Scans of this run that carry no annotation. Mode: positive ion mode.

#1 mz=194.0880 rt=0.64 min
high (above 30% of base peak): [91.057	123.071	124.079	134.064]
mid (5-30%): [77.042	79.058	80.053	81.060	94.070	96.083	106.070	122.061	135.070	152.073]

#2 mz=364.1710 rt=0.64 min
high (above 30% of base peak): [88.025	116.056	332.142]
mid (5-30%): [72.084	81.035	91.058	95.053	95.090	119.090	137.101	150.046	165.095	333.147	334.141]

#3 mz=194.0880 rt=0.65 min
high (above 30% of base peak): [91.058	124.079	134.064]
mid (5-30%): [77.043	79.056	80.053	81.060	94.070	96.084	106.069	107.078	108.048	123.072	152.074]

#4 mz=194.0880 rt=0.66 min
high (above 30% of base peak): [91.058	124.078	134.065]
mid (5-30%): [77.043	79.058	80.053	81.059	94.071	96.084	106.070	123.071	135.068	146.065	152.075]

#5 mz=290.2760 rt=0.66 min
high (above 30% of base peak): [88.080	242.254]
mid (5-30%): [118.089	243.256]
low (below 5%): [74.064	89.082	98.978	103.066	107.075	108.056	122.081	222.151	248.121	290.280]

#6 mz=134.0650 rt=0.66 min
high (above 30% of base peak): [77.042	92.028	119.039]
mid (5-30%): [94.043	120.042]
low (below 5%): [65.017	65.041	77.017	78.041	79.055	80.054	95.079	106.070	134.067]

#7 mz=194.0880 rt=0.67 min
high (above 30% of base peak): [91.058	106.069	124.080	134.064]
mid (5-30%): [77.043	80.056	81.060	94.072	123.072	123.096	125.082	135.067	152.076]
low (below 5%): [105.045]

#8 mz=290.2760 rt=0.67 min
high (above 30% of base peak): [88.079	242.254]
mid (5-30%): [118.089	243.256]
low (below 5%): [74.064	89.083	94.065	98.979	222.150	272.270	290.272]

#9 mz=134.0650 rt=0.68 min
high (above 30% of base peak): [77.042	92.028	119.039]
mid (5-30%): [94.043]
low (below 5%): [65.018	66.051	77.017	78.039	79.059	80.053	106.067	109.054	119.066	134.063]

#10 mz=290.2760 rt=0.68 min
high (above 30% of base peak): [88.079	242.254]
mid (5-30%): [74.063	89.082	118.090	243.258]
low (below 5%): [98.979	122.086	272.269]

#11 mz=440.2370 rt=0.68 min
high (above 30% of base peak): [88.024	91.057	109.068	116.057	135.085]
mid (5-30%): [93.073	105.074	107.090	117.074	131.089	143.090	145.105	149.100	399.177]

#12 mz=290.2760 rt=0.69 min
high (above 30% of base peak): [88.079	242.255]
mid (5-30%): [118.092	243.259]
low (below 5%): [74.065	89.081	210.226	290.273]

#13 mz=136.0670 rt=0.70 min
high (above 30% of base peak): [92.028	119.039]
mid (5-30%): [94.044	136.065]
low (below 5%): [65.014	77.017	109.058	120.040]

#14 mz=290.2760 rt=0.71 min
high (above 30% of base peak): [88.079	242.255]
mid (5-30%): [118.091	243.258]
low (below 5%): [74.062	89.083	272.263]

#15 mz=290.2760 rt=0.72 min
high (above 30% of base peak): [88.079	242.254]
mid (5-30%): [118.090	243.256]
low (below 5%): [74.062	272.264]

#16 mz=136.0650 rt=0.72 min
high (above 30% of base peak): [92.027	119.039]
mid (5-30%): [94.044	120.042	136.066]
low (below 5%): [109.054]

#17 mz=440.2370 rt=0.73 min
high (above 30% of base peak): [88.025	91.057	109.069	116.056	131.089	135.084	399.178]
mid (5-30%): [79.058	93.074	105.073	107.088	117.072	161.102	217.164]

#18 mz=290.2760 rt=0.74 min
high (above 30% of base peak): [88.079	242.254]
mid (5-30%): [118.091	243.257]
low (below 5%): [74.061	81.074	86.064	89.085	119.092	122.114	127.046	136.070	158.056	254.251]

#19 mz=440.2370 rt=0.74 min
high (above 30% of base peak): [88.024	91.056	93.074	107.089	109.067	116.057	117.072	131.090	135.085	399.176]
mid (5-30%): [95.090	105.073	119.089	136.067]

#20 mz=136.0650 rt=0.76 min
high (above 30% of base peak): [92.027	119.039]
mid (5-30%): [93.029	94.043	120.042	136.066]
low (below 5%): [65.016	82.044	109.053]

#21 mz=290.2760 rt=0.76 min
high (above 30% of base peak): [88.079	242.255]
mid (5-30%): [86.063	96.048	118.090	136.067	243.260]
low (below 5%): [89.083	95.080	117.057	117.072	152.072	243.241	290.276]

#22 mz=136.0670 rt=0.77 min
high (above 30% of base peak): [92.027	119.039]
mid (5-30%): [94.044	120.041	136.065]
low (below 5%): [91.060	107.054	109.056	110.039]

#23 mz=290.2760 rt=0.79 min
high (above 30% of base peak): [88.080	242.252]
mid (5-30%): [74.066	79.058	81.036	91.056	107.053	118.092	127.036	127.048	129.077	136.067	138.072	243.256]

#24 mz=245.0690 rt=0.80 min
high (above 30% of base peak): [91.057	125.074	130.069	181.106]
mid (5-30%): [84.048	92.044	97.032	103.058	113.041	118.071	120.082	153.111	157.079	157.994]

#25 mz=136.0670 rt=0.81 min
high (above 30% of base peak): [92.027	119.039]
mid (5-30%): [91.058	94.043]
low (below 5%): [65.043	67.032	78.036	79.032	120.041]

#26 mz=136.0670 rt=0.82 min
high (above 30% of base peak): [119.039]
mid (5-30%): [92.029	94.043	120.042	136.068]
low (below 5%): [95.037	96.046	107.068	108.069	109.058	119.119	128.071]

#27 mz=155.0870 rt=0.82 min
high (above 30% of base peak): [70.069	82.069]
mid (5-30%): [71.073	85.042	95.064	98.063	123.061	127.058	127.086	128.068	130.066	137.074	155.085]
low (below 5%): [83.072]

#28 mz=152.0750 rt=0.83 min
high (above 30% of base peak): [70.068	77.041	80.053	82.068	94.068	134.062]
mid (5-30%): [98.067	106.067	110.038	123.059	124.075	127.091	135.069	136.022]

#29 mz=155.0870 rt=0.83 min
high (above 30% of base peak): [70.069	82.070]
mid (5-30%): [71.068	72.048	72.937	85.043	87.023	95.062	98.066	99.094	127.085	127.093	128.063	130.064]

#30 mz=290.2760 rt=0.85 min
high (above 30% of base peak): [88.079	242.253]
mid (5-30%): [79.059	89.084	91.058	118.090	119.047	136.068	163.086	189.063	243.258]
low (below 5%): [105.072	131.051	202.093]

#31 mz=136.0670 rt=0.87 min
high (above 30% of base peak): [92.028	119.039]
mid (5-30%): [67.031	78.046	93.029	94.039	94.048	107.065	108.068	110.044	120.038	136.067]
low (below 5%): [82.044	92.063]

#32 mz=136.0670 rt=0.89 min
high (above 30% of base peak): [92.029	119.039]
mid (5-30%): [91.049	94.045	94.069	108.069	110.043	120.048	136.067]
low (below 5%): [65.018	80.048	92.059	103.057	120.020]

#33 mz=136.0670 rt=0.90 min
high (above 30% of base peak): [119.038]
mid (5-30%): [67.034	77.035	80.058	82.044	93.049	93.060	94.043	109.079	110.037	136.065]
low (below 5%): [77.046	109.012	110.918]

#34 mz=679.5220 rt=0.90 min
high (above 30% of base peak): [100.115	209.170	210.155	679.524]
mid (5-30%): [182.160	211.158	226.198	228.163	326.288	336.236	435.351	452.365	552.461	661.508]

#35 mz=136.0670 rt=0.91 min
high (above 30% of base peak): [92.027	119.038]
mid (5-30%): [67.031	77.012	82.046	91.056	92.052	94.042	94.072	98.990	107.059	110.040	110.062	136.064]

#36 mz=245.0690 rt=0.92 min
high (above 30% of base peak): [91.057	125.073	130.069]
mid (5-30%): [81.038	84.049	84.083	92.058	97.033	100.078	103.056	117.064	120.084	156.077	181.103]

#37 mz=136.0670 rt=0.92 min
high (above 30% of base peak): [92.028	119.038]
mid (5-30%): [77.009	80.057	81.046	91.053	94.045	107.056	110.030	110.041	114.041	119.065	120.043]
low (below 5%): [108.085]

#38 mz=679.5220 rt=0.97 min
high (above 30% of base peak): [100.116	209.170	210.155	679.523]
mid (5-30%): [182.159	211.158	226.198	326.287	336.236	435.341	452.367	453.358	552.461	661.514]

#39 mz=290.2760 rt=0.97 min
high (above 30% of base peak): [88.079	242.255]
mid (5-30%): [89.082	118.090	243.254]
low (below 5%): [74.063	91.059	95.088	115.058	122.083	136.064	228.237	272.269	290.276]

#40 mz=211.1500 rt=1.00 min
high (above 30% of base peak): [70.069	98.063	138.132	154.077]
mid (5-30%): [72.047	86.099	99.068	112.033	114.094	115.058	125.075	153.069	155.081]
low (below 5%): [96.965]

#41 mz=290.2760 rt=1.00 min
high (above 30% of base peak): [88.079	242.254]
mid (5-30%): [74.064	118.090	243.258]
low (below 5%): [89.082	91.057	93.073	272.265	290.275]

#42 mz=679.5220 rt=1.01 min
high (above 30% of base peak): [100.115	209.170	210.155	679.524]
mid (5-30%): [182.158	211.158	226.198	326.287	336.235	337.224	435.341	452.368	453.361	661.512]

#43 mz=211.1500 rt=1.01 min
high (above 30% of base peak): [70.068	98.063	138.132]
mid (5-30%): [71.073	72.047	86.100	110.063	114.097	125.077	153.070	154.078]
low (below 5%): [82.066	137.076	155.080]

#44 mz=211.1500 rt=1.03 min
high (above 30% of base peak): [70.068	98.063	138.132]
mid (5-30%): [72.048	86.100	114.095	125.073	137.073	153.070	154.078]
low (below 5%): [83.054	91.059	110.061	139.133]

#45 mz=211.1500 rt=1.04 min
high (above 30% of base peak): [70.068	98.063	138.132	154.078]
mid (5-30%): [72.048	86.100	91.059	110.062	114.095	125.075	137.071	153.069]
low (below 5%): [79.057	211.152]

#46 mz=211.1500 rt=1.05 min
high (above 30% of base peak): [70.068	98.063	138.132	154.078]
mid (5-30%): [72.047	83.052	86.100	91.058	114.096	137.075	153.070]
low (below 5%): [125.072	135.050	155.083]

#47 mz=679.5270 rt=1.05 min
high (above 30% of base peak): [100.115	209.170	210.155	679.522]
mid (5-30%): [182.158	211.156	226.198	326.287	336.237	435.341	452.367	453.359	552.458	661.514]

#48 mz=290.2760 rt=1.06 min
high (above 30% of base peak): [88.079	242.254]
mid (5-30%): [79.056	81.073	91.058	93.073	105.074	107.052	118.090	119.089	243.259]
low (below 5%): [95.087	107.090	145.104]

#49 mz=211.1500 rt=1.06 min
high (above 30% of base peak): [70.068	98.063	138.132	154.078]
mid (5-30%): [72.047	83.051	86.099	91.058	114.095	125.073	153.071]
low (below 5%): [79.058	110.065	155.082]

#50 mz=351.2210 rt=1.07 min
high (above 30% of base peak): [136.067]
mid (5-30%): [79.055	91.049	91.058	95.055	105.075	107.088	111.046	119.039	129.075	137.047	137.066	144.093	146.104]

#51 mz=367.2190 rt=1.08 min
high (above 30% of base peak): [341.207	355.221]
mid (5-30%): [79.057	91.056	95.052	105.073	115.053	124.070	131.090	135.086	136.066	143.087	153.032	340.199]

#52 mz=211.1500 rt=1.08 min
high (above 30% of base peak): [70.068	98.063	138.132]
mid (5-30%): [72.048	77.042	79.058	83.053	86.101	91.058	107.085	114.095	125.071	153.069	154.078]

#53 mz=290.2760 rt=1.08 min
high (above 30% of base peak): [88.079	242.254]
mid (5-30%): [77.042	79.058	81.074	91.056	93.074	95.088	105.073	107.088	117.073	118.090	131.088	243.256]

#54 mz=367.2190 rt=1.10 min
high (above 30% of base peak): [355.223]
mid (5-30%): [79.058	91.059	93.072	95.053	103.060	105.075	128.068	131.077	136.064	139.041	266.988	341.206	356.234]

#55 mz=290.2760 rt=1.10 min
high (above 30% of base peak): [88.079	91.058	242.254]
mid (5-30%): [77.041	79.057	81.074	93.073	95.089	105.074	107.051	117.071	118.090	119.090	243.255]

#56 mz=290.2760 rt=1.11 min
high (above 30% of base peak): [88.079	242.254]
mid (5-30%): [77.042	79.058	81.073	91.058	93.073	95.088	105.074	107.090	117.074	118.090	131.090	243.257]

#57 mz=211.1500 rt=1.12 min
high (above 30% of base peak): [70.068	98.063	138.131]
mid (5-30%): [71.071	72.047	79.058	86.100	91.057	110.063	114.094	124.082	125.079	153.070	154.079]

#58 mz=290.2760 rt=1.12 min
high (above 30% of base peak): [88.079	242.254]
mid (5-30%): [77.041	79.058	81.073	91.058	93.073	95.089	105.074	107.088	117.075	118.088	119.091	243.256]

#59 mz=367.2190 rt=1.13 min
high (above 30% of base peak): [81.067	95.051	168.139	341.200	355.225	356.237	367.220]
mid (5-30%): [91.058	103.062	105.074	107.090	111.979	131.088	132.053]

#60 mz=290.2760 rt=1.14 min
high (above 30% of base peak): [88.079	91.058	242.253]
mid (5-30%): [77.042	79.058	81.073	93.073	95.089	105.074	107.090	117.074	118.091	131.092	133.108]

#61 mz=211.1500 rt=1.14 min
high (above 30% of base peak): [70.068	86.100	98.064	138.131	154.076]
mid (5-30%): [77.041	79.058	83.053	91.057	110.064	114.095	124.080	125.064	153.071]

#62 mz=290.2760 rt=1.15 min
high (above 30% of base peak): [88.079	91.058	93.074	105.073	242.253]
mid (5-30%): [77.041	79.059	95.090	107.086	117.074	118.089	119.090	131.091	243.258]

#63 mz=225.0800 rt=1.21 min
high (above 30% of base peak): [77.042	91.057]
mid (5-30%): [79.058	85.031	86.099	92.062	103.057	105.037	108.059	113.028	119.052	131.054	147.048	148.056]

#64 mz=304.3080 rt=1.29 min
high (above 30% of base peak): [91.057]
mid (5-30%): [92.061	212.245]
low (below 5%): [93.071	164.069	207.884	213.250]

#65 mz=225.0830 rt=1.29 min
high (above 30% of base peak): [77.042	91.058	103.058]
mid (5-30%): [79.059	92.062	93.072	95.053	105.038	108.058	113.025	119.052	121.066	147.050	149.061]

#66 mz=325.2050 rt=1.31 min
high (above 30% of base peak): [209.879	227.891]
mid (5-30%): [91.057	136.059	143.085	147.123	192.878	198.062	198.926	207.880	210.878	212.149	245.901]
low (below 5%): [115.056]

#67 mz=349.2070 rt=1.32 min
high (above 30% of base peak): [121.106	129.076	131.084	135.083	136.071	142.079	143.088	145.107	155.095	185.137	207.883	222.153	225.139	333.220]

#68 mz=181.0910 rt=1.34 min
high (above 30% of base peak): [77.041	83.016	91.057]
mid (5-30%): [65.041	78.049	79.057	92.062	103.057	104.065	105.070	107.088	115.057	163.080	181.093]

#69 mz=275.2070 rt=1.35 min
high (above 30% of base peak): [91.057	105.073]
mid (5-30%): [77.042	79.057	92.061	93.073	95.088	117.072	119.090	129.072	131.088	132.907	133.916	145.105]

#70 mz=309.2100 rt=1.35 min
high (above 30% of base peak): [91.057	209.877	227.886]
mid (5-30%): [79.059	93.072	95.088	105.073	117.074	119.038	119.088	131.090	210.883	228.896	250.905]

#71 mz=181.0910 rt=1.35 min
high (above 30% of base peak): [77.042	83.016	91.057]
mid (5-30%): [65.042	78.048	79.057	83.053	92.062	103.058	104.063	105.073	115.058	163.078]
low (below 5%): [95.049]

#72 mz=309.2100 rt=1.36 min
high (above 30% of base peak): [209.878	227.890]
mid (5-30%): [79.058	81.073	91.058	93.074	105.073	107.091	117.072	143.086	210.882	211.877	250.903]
low (below 5%): [97.069]

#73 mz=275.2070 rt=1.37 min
high (above 30% of base peak): [79.057	91.057	93.073	105.073	117.072	119.089]
mid (5-30%): [77.043	81.074	95.090	103.058	131.090	133.104	145.104	147.122]

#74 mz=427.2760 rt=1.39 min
high (above 30% of base peak): [427.272]
mid (5-30%): [95.052	112.976	136.066]
low (below 5%): [103.064	119.062	119.094	125.069	126.988	177.051	228.145	237.107	267.079	382.260]

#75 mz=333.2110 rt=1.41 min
high (above 30% of base peak): [78.045	91.057	105.074	117.075	119.090	124.074	129.075	133.105	155.092	174.132	199.113	258.888	274.131]
mid (5-30%): [79.057]

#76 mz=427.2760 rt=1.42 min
high (above 30% of base peak): [427.278]
mid (5-30%): [113.947	121.105	133.989	144.084	163.054	178.078	193.050	209.981	240.151	330.820	333.101	348.827	365.200]

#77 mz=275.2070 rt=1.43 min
high (above 30% of base peak): [91.057	93.072	105.072	117.071	119.090	133.106]
mid (5-30%): [77.043	79.057	115.059	131.089	132.907	133.915	149.915	167.999]

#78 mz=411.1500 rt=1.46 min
high (above 30% of base peak): [367.126]
mid (5-30%): [86.100	134.099	136.076	158.101	158.961	205.089	211.158	219.060	230.878	254.186	268.066	306.843	324.242]

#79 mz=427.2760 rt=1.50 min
high (above 30% of base peak): [136.067	149.025	193.057	237.085	427.273]
mid (5-30%): [139.047	149.101	181.986	194.061	221.128	331.223	342.068	347.824	412.293]

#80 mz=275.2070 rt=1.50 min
high (above 30% of base peak): [91.057	105.074	117.073	119.090]
mid (5-30%): [77.042	79.053	93.073	103.057	115.053	131.087	132.908	133.104	133.915	167.923]

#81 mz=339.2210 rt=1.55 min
high (above 30% of base peak): [157.101	240.237]
mid (5-30%): [91.057	95.087	109.098	109.107	113.073	169.093	173.094	183.069	183.178	213.148	226.167	259.905]

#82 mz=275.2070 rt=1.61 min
high (above 30% of base peak): [79.057	91.058	93.074	105.073]
mid (5-30%): [77.042	81.073	95.089	103.058	107.090	117.073	119.088	131.089	133.105	135.120]

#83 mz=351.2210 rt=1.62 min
high (above 30% of base peak): [351.221]
mid (5-30%): [119.090	128.070	129.072	142.082	161.103	163.120	167.093	171.116	172.123	205.136	252.141]
low (below 5%): [203.146	294.223]

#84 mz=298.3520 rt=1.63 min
high (above 30% of base peak): [158.195	186.226	298.354]
mid (5-30%): [116.058	149.947	159.198	187.231]
low (below 5%): [103.956	118.072	121.920	123.910	151.947	170.101	184.212]

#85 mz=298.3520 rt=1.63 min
high (above 30% of base peak): [186.227	298.353]
mid (5-30%): [116.059	149.950	158.195	159.197	187.229]
low (below 5%): [103.960	121.913	129.067	141.065	151.942	156.174	184.206]

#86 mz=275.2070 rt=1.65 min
high (above 30% of base peak): [79.057	91.058	93.073	105.074]
mid (5-30%): [77.042	81.073	95.088	103.057	107.089	117.074	119.089	129.073	131.089	133.105]

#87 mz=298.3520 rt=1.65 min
high (above 30% of base peak): [158.193	186.225	298.353]
mid (5-30%): [121.917	149.945]
low (below 5%): [85.105	91.062	116.055	120.081	121.099	151.953	159.196	170.107	184.209]

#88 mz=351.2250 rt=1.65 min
high (above 30% of base peak): [351.221]
mid (5-30%): [79.056	81.074	83.073	91.055	93.075	103.058	105.072	108.995	119.090	121.110	129.072	133.108	173.101]

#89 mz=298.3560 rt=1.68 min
high (above 30% of base peak): [298.353]
mid (5-30%): [93.065	105.074	115.058	121.105	121.914	151.943	155.093	158.065	158.193	159.079	180.993	186.227	198.941]

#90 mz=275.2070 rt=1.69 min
high (above 30% of base peak): [77.042	79.057	91.058	93.073	105.073	107.089]
mid (5-30%): [67.057	81.074	95.088	117.072	119.090	121.106	133.916	135.122]

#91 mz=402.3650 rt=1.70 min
high (above 30% of base peak): [283.270]
mid (5-30%): [174.132	284.273]
low (below 5%): [95.091	109.100	132.085	285.275]

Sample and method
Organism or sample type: Gaeumannomyces graminis
Mass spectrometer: Xevo G2 Q-Tof
Preparation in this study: Extracts from agar cultures analysed by LC-MS on a Xevo G2 Q-Tof, centroid data; three injections per sample.
Dataset: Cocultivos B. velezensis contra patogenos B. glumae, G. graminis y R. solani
